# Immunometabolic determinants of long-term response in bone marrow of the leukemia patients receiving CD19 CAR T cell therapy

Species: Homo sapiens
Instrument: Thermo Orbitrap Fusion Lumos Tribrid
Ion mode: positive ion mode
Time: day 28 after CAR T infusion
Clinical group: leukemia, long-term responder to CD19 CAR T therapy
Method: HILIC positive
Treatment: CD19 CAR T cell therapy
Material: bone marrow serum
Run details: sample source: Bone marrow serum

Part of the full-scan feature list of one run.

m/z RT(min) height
271.0142 0.04 9.8e5
338.3418 0.04 8.3e5
555.8892 0.04 6.6e5
149.0233 0.04 6.3e5
163.1328 0.04 5.2e5
327.0082 0.04 4.2e5
149.0597 0.04 3.8e5
88.0757 0.04 3.8e5
283.0787 0.04 3.7e5
250.9879 0.04 3.2e5
391.2842 0.04 2.8e5
329.0053 0.04 2.8e5
371.3154 0.04 2.8e5
152.0706 0.04 2.6e5
98.9841 0.04 2.2e5
354.2274 0.04 2.1e5
328.2667 0.04 2.1e5
221.1174 0.04 2.1e5
163.0754 0.04 2.1e5
250.1784 0.04 1.9e5
274.0921 0.04 1.9e5
304.2304 0.04 1.8e5
293.1746 0.04 1.7e5
125.0960 0.04 1.7e5
285.0944 0.05 1.9e6
74.0964 0.05 1.6e6
194.1175 0.05 1.3e6
253.1046 0.05 8.7e5
311.1854 0.05 7.7e5
276.1957 0.05 7.2e5
102.1277 0.05 6.4e5
123.0804 0.05 6.0e5
109.1011 0.05 5.4e5
222.1126 0.05 5.3e5
148.0968 0.05 5.1e5
147.0804 0.05 4.6e5
172.1332 0.05 4.6e5
203.0620 0.05 4.2e5
173.1325 0.05 3.6e5
258.2065 0.05 3.4e5
170.1175 0.05 3.3e5
135.0440 0.05 3.0e5
106.0862 0.05 2.8e5
294.2064 0.05 2.8e5
163.1481 0.05 2.6e5
228.2324 0.05 2.6e5
130.0862 0.05 2.5e5
128.0706 0.05 2.5e5
346.2770 0.05 2.5e5
153.0910 0.05 2.4e5
230.1751 0.05 2.2e5
107.0855 0.05 2.2e5
193.1587 0.05 2.1e5
332.1491 0.05 2.1e5
295.1906 0.05 2.1e5
115.0753 0.05 1.8e5
237.1121 0.05 1.8e5
209.1172 0.05 1.8e5
180.1019 0.05 1.8e5
227.2007 0.05 1.8e5
229.0038 0.06 1.8e6
294.1338 0.06 1.8e6
266.1385 0.06 1.5e6
244.1908 0.06 1.3e6
380.1678 0.06 6.3e5
208.1696 0.06 5.3e5
199.0012 0.06 5.1e5
198.1852 0.06 4.4e5
338.1575 0.06 3.5e5
212.1645 0.06 2.9e5
229.1993 0.06 2.8e5
301.0895 0.06 2.8e5
267.0836 0.06 2.8e5
242.2116 0.06 2.0e5
211.1693 0.06 1.9e5
158.1539 0.06 1.9e5
270.2426 0.06 1.8e5
155.1067 0.06 1.7e5
214.9875 0.07 2.9e5
200.9967 0.07 2.3e5
211.9932 0.08 3.9e5
232.9982 0.08 2.9e5
207.1240 0.08 2.3e5
142.1226 0.08 2.0e5
234.1490 0.09 2.2e5
198.1488 0.09 2.1e5
137.0709 0.09 1.8e5
264.1809 0.09 1.8e5
214.1802 0.09 1.7e5
178.2873 0.10 2.5e5
124.0869 0.15 1.5e6
396.1990 0.16 1.7e5
124.0869 0.17 1.5e6
97.0396 0.18 5.4e5
283.1751 0.18 1.9e5
178.2875 0.19 3.2e5
124.0869 0.25 1.5e6
74.0964 0.25 1.4e6
126.1364 0.26 5.0e5
186.9948 0.27 2.5e5
250.0253 0.29 4.2e5
124.0869 0.30 1.6e6
208.9987 0.30 2.3e5
118.0862 0.30 1.9e5
114.0913 0.31 1.1e6
279.1420 0.31 4.8e5
81.0447 0.31 4.8e5
166.0975 0.33 4.3e5
289.2569 0.34 3.3e5
377.1664 0.35 1.2e6
308.2797 0.35 3.0e5
165.9829 0.35 2.1e5
491.2830 0.35 1.7e5
460.2035 0.38 4.8e5
124.0869 0.39 1.6e6
74.0964 0.39 1.4e6
102.1277 0.39 6.8e5
264.1429 0.39 5.2e5
490.2797 0.39 5.1e5
218.1540 0.39 2.8e5
296.1317 0.39 1.9e5
468.3892 0.39 1.8e5
147.0553 0.42 4.8e5
575.2553 0.45 2.4e5
280.1365 0.46 6.3e5
267.1420 0.46 2.8e5
403.1362 0.46 1.8e5
74.0964 0.47 1.4e6
102.1277 0.47 6.7e5
264.1762 0.47 5.1e5
537.1912 0.47 2.6e5
288.2535 0.48 1.9e6
114.0913 0.48 1.2e6
279.0933 0.48 4.2e5
125.0709 0.48 4.0e5
427.1667 0.48 3.6e5
261.1600 0.48 3.4e5
534.2564 0.48 1.8e5
130.1590 0.49 3.6e5
230.1400 0.49 3.5e5
230.0040 0.49 1.8e5
114.0913 0.54 1.1e6
151.0965 0.54 3.9e5
274.2740 0.54 1.8e5
102.1277 0.55 6.4e5
191.0703 0.55 2.2e5
195.1226 0.56 1.3e6
416.2644 0.56 2.9e5
111.0553 0.56 1.8e5
179.1179 0.57 2.2e5
413.2169 0.57 1.8e5
247.0884 0.57 1.8e5
280.1543 0.58 3.9e5
171.1492 0.60 3.8e5
310.9184 0.60 2.1e5
533.2545 0.61 7.8e5
520.2537 0.61 1.7e5
287.1101 0.62 1.9e5
124.0869 0.63 1.7e6
74.0964 0.65 1.6e6
139.1230 0.65 6.0e5
291.2532 0.65 4.6e5
186.9937 0.65 1.8e5
305.2687 0.66 2.8e5
247.1668 0.66 2.2e5
381.1709 0.67 1.7e5
149.0961 0.68 1.6e6
262.1440 0.68 6.9e5
238.1439 0.68 6.4e5
363.1801 0.68 1.8e5
222.1490 0.68 1.7e5
102.1277 0.69 7.4e5
362.1573 0.69 3.4e5
168.9825 0.69 3.0e5
74.0964 0.70 1.4e6
228.0198 0.70 5.3e5
128.1069 0.70 4.9e5
534.9970 0.70 1.7e5
239.1488 0.71 5.5e5
97.0760 0.71 5.1e5
264.1464 0.71 4.2e5
186.9951 0.71 3.0e5
256.3000 0.71 2.2e5
150.0994 0.71 2.2e5
214.1437 0.71 1.7e5
335.0107 0.72 1.8e6
165.1134 0.72 4.0e5
339.9658 0.72 1.8e5
322.9702 0.74 1.8e5
124.0869 0.75 1.6e6
210.0091 0.75 3.1e5
114.0913 0.76 1.3e6
429.3725 0.76 1.1e6
511.3445 0.76 6.2e5
112.0756 0.76 4.7e5
126.1107 0.76 2.9e5
491.2863 0.76 2.0e5
146.9804 0.77 3.1e5
264.1809 0.77 1.9e5
220.1333 0.78 5.7e5
74.0964 0.79 1.6e6
144.9822 0.79 7.3e5
454.9985 0.79 2.1e5
250.1439 0.79 1.9e5
222.0432 0.80 2.0e6
83.0603 0.80 1.9e6
256.0299 0.80 1.3e6
239.0697 0.80 5.9e5
229.0861 0.80 2.7e5
392.9730 0.80 2.4e5
215.0033 0.80 1.9e5
208.0274 0.81 5.9e5
225.0540 0.81 2.1e5
127.0390 0.81 1.8e5
306.0644 0.82 6.7e5
242.0143 0.82 4.1e5
289.0377 0.82 2.6e5
195.1015 0.82 2.5e5
218.9979 0.82 1.7e5
202.2165 0.83 4.1e5
492.3235 0.84 1.9e6
419.2345 0.84 9.1e5
355.0481 0.84 4.8e5
354.1006 0.84 4.7e5
428.1155 0.85 1.3e6
411.0892 0.85 9.9e5
259.0296 0.85 2.7e5
232.9856 0.85 2.1e5
74.0964 0.86 1.4e6
409.3831 0.86 7.7e5
369.3513 0.86 5.9e5
232.0061 0.86 5.2e5
414.1001 0.86 2.7e5
192.0326 0.86 1.8e5
610.1838 0.87 7.9e5
611.1846 0.87 5.1e5
684.2020 0.87 2.5e5
155.0703 0.87 2.2e5
337.2738 0.88 1.2e6
636.5554 0.88 4.8e5
365.3200 0.88 4.6e5
130.1590 0.88 4.6e5
536.1650 0.88 3.9e5
617.5134 0.88 3.5e5
601.5187 0.88 3.4e5
311.2583 0.88 3.1e5
634.5406 0.88 3.0e5
607.3909 0.88 2.3e5
537.1669 0.88 2.3e5
615.4977 0.88 1.7e5
83.0603 0.89 2.0e6
355.0699 0.89 1.9e6
637.3052 0.89 1.2e6
248.0590 0.89 8.5e5
654.3317 0.89 7.9e5
506.3391 0.89 7.4e5
628.1944 0.89 7.3e5
445.1199 0.89 5.1e5
299.0618 0.89 3.7e5
429.0887 0.89 3.2e5
308.0258 0.89 3.2e5
564.3954 0.89 2.7e5
446.1205 0.89 2.6e5
586.4371 0.89 2.2e5
565.4033 0.90 1.1e6
223.0638 0.90 9.8e5
473.3176 0.90 8.3e5
332.8717 0.90 7.4e5
554.1756 0.90 7.3e5
297.0826 0.90 4.5e5
555.1762 0.90 4.3e5
177.0911 0.90 3.3e5
281.0509 0.90 3.3e5
251.1853 0.90 2.3e5
202.1801 0.90 1.8e5
352.3573 0.90 1.2e6
416.3648 0.90 1.1e6
139.1230 0.90 6.3e5
432.3556 0.90 2.8e5
357.2145 0.91 1.0e6
445.1774 0.91 8.3e5
549.4109 0.91 4.8e5
583.4138 0.91 3.8e5
444.3834 0.91 3.7e5
476.3610 0.91 3.5e5
395.2062 0.91 3.1e5
328.1097 0.91 3.0e5
163.0754 0.91 2.5e5
205.1335 0.91 2.5e5
165.0909 0.92 1.4e6
428.3624 0.92 1.2e6
323.1853 0.92 3.6e5
584.4193 0.92 3.0e5
385.3464 0.92 2.9e5
205.1223 0.92 2.6e5
330.2639 0.92 2.5e5
259.1694 0.92 2.1e5
237.1851 0.92 2.0e5
98.9841 0.92 1.9e5
439.3574 0.92 1.9e5
113.0597 0.92 1.9e5
299.1619 0.92 1.8e5
551.4242 0.93 1.0e6
303.2319 0.93 3.8e5
585.4280 0.93 2.2e5
410.3115 0.94 1.6e6
419.3886 0.94 8.9e5
556.4416 0.94 8.2e5
526.3949 0.94 6.0e5
598.3979 0.94 5.1e5
335.2583 0.94 2.7e5
95.0603 0.94 2.1e5
235.1693 0.94 2.0e5
702.5360 0.95 1.9e6
435.3832 0.95 1.4e6
417.3727 0.95 1.4e6
381.2979 0.95 1.4e6
491.3741 0.95 1.3e6
394.3528 0.95 1.2e6
512.3793 0.95 1.2e6
398.2414 0.95 1.2e6
411.3836 0.95 7.3e5
333.3001 0.95 7.3e5
354.3369 0.95 6.4e5
284.2949 0.95 6.2e5
760.5775 0.95 4.1e5
87.0440 0.95 4.1e5
383.3308 0.95 4.0e5
462.3944 0.95 3.9e5
173.1324 0.95 3.1e5
324.2747 0.95 2.7e5
446.1809 0.95 2.4e5
193.1588 0.95 1.9e5
433.3677 0.96 1.3e6
556.4061 0.96 1.2e6
352.3208 0.96 1.1e6
451.3783 0.96 8.9e5
256.2635 0.96 7.9e5
249.2578 0.96 7.8e5
339.2532 0.96 7.0e5
453.3941 0.96 6.2e5
614.4486 0.96 6.0e5
97.1011 0.96 5.8e5
356.1679 0.96 4.5e5
333.2060 0.96 3.7e5
169.1224 0.96 2.8e5
380.3373 0.96 2.3e5
145.1012 0.96 2.1e5
498.3648 0.97 1.9e6
564.4216 0.97 1.5e6
247.2421 0.97 1.3e6
293.2326 0.97 1.1e6
600.4333 0.97 1.0e6
437.3628 0.97 9.9e5
438.3791 0.97 8.6e5
382.2799 0.98 1.7e6
440.4100 0.98 1.6e6
383.3157 0.98 1.6e6
615.4554 0.98 9.9e5
439.3789 0.98 9.5e5
437.3987 0.98 8.8e5
336.3260 0.98 7.9e5
425.3634 0.98 6.0e5
424.3640 0.98 5.8e5
343.1286 0.98 5.1e5
443.3522 0.98 3.7e5
586.9362 0.99 2.0e6
419.3522 0.99 1.9e6
423.3835 0.99 1.8e6
491.3580 0.99 1.7e6
439.3266 0.99 1.6e6
425.3415 0.99 9.8e5
395.3524 0.99 7.6e5
381.2845 1.00 2.0e6
541.4621 1.01 1.5e6
553.4825 1.01 1.4e6
293.2115 1.01 1.4e6
596.5235 1.01 1.4e6
97.0648 1.01 9.1e5
471.8551 1.01 9.1e5
449.3624 1.02 1.7e6
495.4041 1.02 1.6e6
80.0494 1.02 1.4e6
135.1168 1.02 1.4e6
431.3519 1.02 1.1e6
433.3320 1.02 8.2e5
79.0416 1.02 6.9e5
477.3933 1.03 1.9e6
475.3782 1.03 1.8e6
447.3470 1.03 1.7e6
151.1119 1.03 1.3e6
147.1168 1.03 1.3e6
459.3834 1.03 9.1e5
81.0447 1.03 8.2e5
202.2165 1.08 1.8e6
729.5904 1.08 1.7e6
428.3733 1.12 1.7e6
400.2905 1.12 1.4e6
84.2868 1.12 5.4e5
733.5563 1.13 1.4e6
